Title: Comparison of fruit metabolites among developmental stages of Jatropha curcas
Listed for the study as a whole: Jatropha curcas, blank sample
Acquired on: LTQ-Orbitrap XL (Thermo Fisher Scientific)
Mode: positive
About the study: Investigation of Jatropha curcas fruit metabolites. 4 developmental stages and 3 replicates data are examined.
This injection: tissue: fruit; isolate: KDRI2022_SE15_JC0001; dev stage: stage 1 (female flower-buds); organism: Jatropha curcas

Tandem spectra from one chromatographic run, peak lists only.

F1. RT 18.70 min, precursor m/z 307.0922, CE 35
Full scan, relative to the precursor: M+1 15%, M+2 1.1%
++++, 60-100%	289.040
+++, 25-60%	260.951
++, 5-25%	174.063 / 192.057 / 290.013
+, 0-5%	146.027 / 193.079 / 243.028 / 244.133 / 261.976 / 280.160

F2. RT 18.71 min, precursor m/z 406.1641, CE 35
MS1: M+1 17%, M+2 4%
++++, 60-100%	259.160
++, 5-25%	260.220 / 277.000 / 388.109
+, 0-5%	156.066 / 179.162 / 209.106 / 284.971 / 308.133 / 312.992 / 331.139 / 389.232

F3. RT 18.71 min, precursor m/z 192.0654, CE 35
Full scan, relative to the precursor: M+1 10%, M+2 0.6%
++++, 60-100%	174.004
++, 5-25%	146.090 / 175.121
+, 0-5%	131.154 / 147.083

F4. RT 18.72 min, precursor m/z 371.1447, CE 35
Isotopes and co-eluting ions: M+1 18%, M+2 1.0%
++++, 60-100%	192.174
+, 0-5%	146.094 / 174.049

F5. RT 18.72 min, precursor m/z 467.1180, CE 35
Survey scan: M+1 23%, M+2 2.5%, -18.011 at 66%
++++, 60-100%	449.079
++, 5-25%	431.074
+, 0-5%	329.183 / 346.948 / 412.981

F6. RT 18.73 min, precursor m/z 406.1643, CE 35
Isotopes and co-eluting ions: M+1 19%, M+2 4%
++++, 60-100%	259.134
++, 5-25%	260.169 / 276.996 / 388.203
+, 0-5%	156.145 / 179.116 / 209.213 / 284.978 / 308.110 / 312.988 / 331.233 / 389.164

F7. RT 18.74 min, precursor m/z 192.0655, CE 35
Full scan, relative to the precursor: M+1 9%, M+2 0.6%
++++, 60-100%	174.035
++, 5-25%	146.012 / 175.043
+, 0-5%	147.051

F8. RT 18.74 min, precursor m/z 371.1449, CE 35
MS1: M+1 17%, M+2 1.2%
++++, 60-100%	192.083
+, 0-5%	146.022 / 174.120

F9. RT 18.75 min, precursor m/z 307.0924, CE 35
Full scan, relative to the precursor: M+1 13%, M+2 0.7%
++++, 60-100%	289.041
+++, 25-60%	260.941
++, 5-25%	174.033 / 192.050 / 290.033
+, 0-5%	146.087 / 193.085 / 202.087 / 243.152 / 244.162 / 262.015 / 266.039 / 280.054

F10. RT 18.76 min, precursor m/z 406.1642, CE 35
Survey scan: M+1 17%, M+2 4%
++++, 60-100%	259.117
++, 5-25%	260.219 / 276.990 / 388.018
+, 0-5%	179.068 / 209.098 / 210.236 / 285.066 / 308.035 / 313.025 / 331.130 / 389.164

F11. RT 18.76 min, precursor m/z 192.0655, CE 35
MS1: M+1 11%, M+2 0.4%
++++, 60-100%	174.013
++, 5-25%	146.046 / 175.024
+, 0-5%	147.149

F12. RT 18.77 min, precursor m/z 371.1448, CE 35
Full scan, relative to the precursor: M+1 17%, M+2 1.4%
++++, 60-100%	192.081
+, 0-5%	146.066 / 174.098 / 353.841

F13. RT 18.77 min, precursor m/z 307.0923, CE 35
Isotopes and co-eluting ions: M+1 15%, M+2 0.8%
++++, 60-100%	288.999
+++, 25-60%	260.946
++, 5-25%	192.034 / 280.031 / 290.025
+, 0-5%	146.128 / 174.108 / 193.177 / 201.955 / 243.301 / 244.070 / 262.141 / 266.104

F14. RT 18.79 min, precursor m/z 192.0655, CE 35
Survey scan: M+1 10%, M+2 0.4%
++++, 60-100%	174.011
++, 5-25%	146.058 / 175.031
+, 0-5%	133.058 / 147.057

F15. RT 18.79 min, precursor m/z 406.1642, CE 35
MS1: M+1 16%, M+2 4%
++++, 60-100%	259.144
++, 5-25%	260.098 / 277.036 / 388.063
+, 0-5%	179.044 / 209.127 / 210.124 / 284.964 / 308.129 / 312.994 / 331.111 / 389.204

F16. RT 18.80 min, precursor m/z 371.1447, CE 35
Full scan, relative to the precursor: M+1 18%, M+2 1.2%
++++, 60-100%	192.071
+, 0-5%	146.065 / 174.017 / 353.965

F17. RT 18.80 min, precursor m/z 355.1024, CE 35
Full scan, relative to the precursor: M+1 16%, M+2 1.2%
++++, 60-100%	193.105

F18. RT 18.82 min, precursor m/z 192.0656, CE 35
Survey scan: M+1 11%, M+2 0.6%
++++, 60-100%	174.012
++, 5-25%	146.071 / 175.016
+, 0-5%	133.057 / 147.180

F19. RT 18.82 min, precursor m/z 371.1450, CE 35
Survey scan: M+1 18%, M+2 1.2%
++++, 60-100%	192.172
+, 0-5%	146.079 / 174.090 / 353.764

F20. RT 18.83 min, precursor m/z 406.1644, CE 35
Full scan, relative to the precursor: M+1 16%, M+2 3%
++++, 60-100%	259.142
++, 5-25%	260.138 / 277.027 / 388.121
+, 0-5%	156.118 / 179.153 / 209.119 / 285.013 / 308.064 / 313.081 / 331.040 / 389.159

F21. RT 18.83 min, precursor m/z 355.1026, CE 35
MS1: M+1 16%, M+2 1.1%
++++, 60-100%	193.069

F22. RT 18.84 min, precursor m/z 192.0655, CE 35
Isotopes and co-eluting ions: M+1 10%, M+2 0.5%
++++, 60-100%	174.043
++, 5-25%	146.041 / 175.021
+, 0-5%	133.156 / 147.121

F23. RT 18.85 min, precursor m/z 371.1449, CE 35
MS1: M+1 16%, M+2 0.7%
++++, 60-100%	192.041
++, 5-25%	353.805
+, 0-5%	146.082 / 174.088

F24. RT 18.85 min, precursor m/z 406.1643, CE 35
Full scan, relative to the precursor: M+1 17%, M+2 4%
++++, 60-100%	259.112
++, 5-25%	260.118 / 277.019 / 388.118
+, 0-5%	179.053 / 209.085 / 284.961 / 308.113 / 312.991 / 331.087 / 389.152

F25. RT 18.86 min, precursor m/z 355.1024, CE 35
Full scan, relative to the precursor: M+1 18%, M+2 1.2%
++++, 60-100%	193.082

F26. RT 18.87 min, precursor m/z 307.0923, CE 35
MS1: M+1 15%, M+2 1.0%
++++, 60-100%	289.030
++, 5-25%	174.041 / 192.090 / 261.021 / 290.105
+, 0-5%	146.118 / 193.062 / 244.042 / 262.033 / 265.863 / 280.052

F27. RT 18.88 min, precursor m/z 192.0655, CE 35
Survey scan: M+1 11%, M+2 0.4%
++++, 60-100%	174.013
++, 5-25%	146.068 / 175.090
+, 0-5%	133.051 / 147.073 / 149.067 / 149.981 / 165.186

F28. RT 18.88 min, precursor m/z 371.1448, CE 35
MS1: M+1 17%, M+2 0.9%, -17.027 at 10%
++++, 60-100%	192.031
++, 5-25%	353.688
+, 0-5%	146.050 / 174.054 / 336.172

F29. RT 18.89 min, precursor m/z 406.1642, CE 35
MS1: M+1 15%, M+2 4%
++++, 60-100%	259.101
++, 5-25%	260.223 / 276.995 / 388.108
+, 0-5%	156.103 / 179.065 / 209.125 / 227.159 / 284.986 / 308.045 / 313.029 / 331.050 / 389.221

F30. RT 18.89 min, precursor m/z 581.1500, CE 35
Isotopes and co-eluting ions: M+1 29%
++++, 60-100%	563.011
++, 5-25%	443.178 / 461.178 / 473.094 / 485.137 / 497.139 / 515.130 / 527.034 / 545.054
+, 0-5%	425.218 / 467.121 / 509.218
